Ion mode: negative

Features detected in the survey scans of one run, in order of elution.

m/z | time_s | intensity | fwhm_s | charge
162.979 | 3 | 1.2e1 | 3 | -
150.915 | 4 | 7.1e0 | 3 | -
263.863 | 5 | 1.0e1 | 4 | -
180.972 | 5 | 4.1e0 | 3 | -
183.010 | 6 | 1.8e1 | 5 | -
103.920 | 6 | 1.0e1 | 4 | -
180.892 | 6 | 8.1e0 | 3 | -
134.985 | 7 | 1.0e1 | 6 | -
112.985 | 7 | 5.1e0 | 4 | -
206.974 | 8 | 1.9e1 | 5 | -
101.942 | 8 | 6.1e0 | 3 | -
150.921 | 9 | 5.1e0 | 6 | -
235.918 | 9 | 5.1e0 | 4 | -
183.016 | 9 | 1.5e1 | 4 | -
100.949 | 9 | 5.1e0 | 7 | -
103.918 | 10 | 9.2e0 | 3 | -
102.946 | 10 | 2.9e1 | 7 | -
162.892 | 12 | 8.1e0 | 6 | -
162.897 | 12 | 8.3e0 | 11 | -
102.948 | 13 | 2.8e1 | 7 | -
210.948 | 13 | 7.1e0 | 4 | -
162.983 | 14 | 1.3e1 | 9 | -
134.869 | 14 | 5.4e0 | 5 | -
146.937 | 14 | 1.5e1 | 4 | -
103.916 | 14 | 1.2e1 | 6 | -
132.870 | 14 | 6.1e0 | 6 | -
186.870 | 14 | 4.1e0 | 4 | -
134.986 | 15 | 1.3e1 | 12 | -
217.860 | 15 | 1.2e1 | 3 | -
160.885 | 15 | 4.1e0 | 4 | -
152.891 | 15 | 6.1e0 | 3 | -
178.980 | 16 | 1.0e1 | 9 | -
183.008 | 17 | 2.2e1 | 14 | -
156.890 | 17 | 7.2e0 | 4 | -
229.017 | 17 | 5.1e0 | 4 | -
137.007 | 17 | 5.8e1 | 19 | 1
190.926 | 19 | 2.0e1 | 9 | -
162.918 | 20 | 4.1e0 | 4 | -
102.945 | 20 | 2.7e1 | 9 | -
586.733 | 22 | 4.1e0 | 5 | -
152.893 | 22 | 6.1e0 | 3 | -
611.139 | 22 | 5.1e0 | 6 | -
162.978 | 23 | 1.2e1 | 5 | -
118.992 | 23 | 9.1e0 | 4 | -
162.984 | 23 | 1.3e1 | 10 | -
160.888 | 24 | 1.2e1 | 4 | -
114.945 | 24 | 4.1e0 | 5 | -
178.977 | 24 | 8.1e0 | 4 | -
156.896 | 24 | 4.1e0 | 8 | -
150.917 | 25 | 6.9e0 | 6 | -
217.854 | 26 | 1.3e1 | 3 | -
173.867 | 28 | 1.5e1 | 7 | -
206.970 | 28 | 1.3e1 | 3 | -
103.918 | 28 | 1.2e1 | 7 | -
174.879 | 29 | 6.1e0 | 7 | -
183.011 | 30 | 1.7e1 | 5 | -
116.925 | 30 | 2.0e1 | 19 | -
156.893 | 31 | 5.1e0 | 4 | -
190.926 | 32 | 2.5e1 | 5 | -
172.857 | 32 | 4.1e0 | 5 | -
101.935 | 32 | 4.1e0 | 3 | -
128.929 | 33 | 4.1e0 | 4 | -
130.882 | 33 | 4.1e0 | 4 | -
161.891 | 34 | 7.1e0 | 4 | -
103.922 | 34 | 6.1e0 | 6 | -
145.928 | 34 | 9.1e0 | 8 | -
144.900 | 35 | 5.1e0 | 4 | -
146.934 | 36 | 1.5e1 | 9 | -
102.947 | 37 | 2.1e1 | 11 | -
116.925 | 37 | 1.7e1 | 8 | -
101.942 | 37 | 8.9e0 | 5 | -
137.007 | 38 | 5.4e1 | 12 | -
307.861 | 39 | 7.1e0 | 6 | -
183.012 | 40 | 2.0e1 | 7 | -
162.981 | 40 | 2.6e1 | 4 | -
134.989 | 40 | 1.8e1 | 3 | -
146.939 | 41 | 1.6e1 | 3 | -
102.987 | 42 | 3.1e1 | 5 | -
662.826 | 43 | 3.8e1 | 3 | -
1317.725 | 43 | 2.9e1 | 2 | -
244.956 | 43 | 5.9e1 | 4 | -
1104.768 | 43 | 5.2e1 | 3 | -
959.833 | 43 | 4.8e1 | 3 | -
977.806 | 43 | 3.4e1 | 4 | -
1103.758 | 43 | 2.9e1 | 3 | -
770.801 | 43 | 2.4e1 | 3 | -
960.830 | 44 | 5.8e1 | 2 | -
842.853 | 44 | 5.4e1 | 3 | -
989.779 | 44 | 5.2e1 | 2 | -
991.781 | 44 | 5.1e1 | 2 | -
1086.792 | 44 | 3.7e1 | 3 | 1
892.788 | 44 | 2.7e1 | 5 | -
1188.784 | 44 | 2.6e1 | 2 | -
906.746 | 44 | 1.3e1 | 3 | -
118.963 | 44 | 1.7e1 | 4 | -
145.926 | 44 | 1.4e1 | 5 | -
146.958 | 45 | 5.1e1 | 4 | -
228.969 | 45 | 3.8e1 | 4 | -
738.661 | 51 | 4.7e1 | 4 | -
726.878 | 51 | 3.1e1 | 2 | -
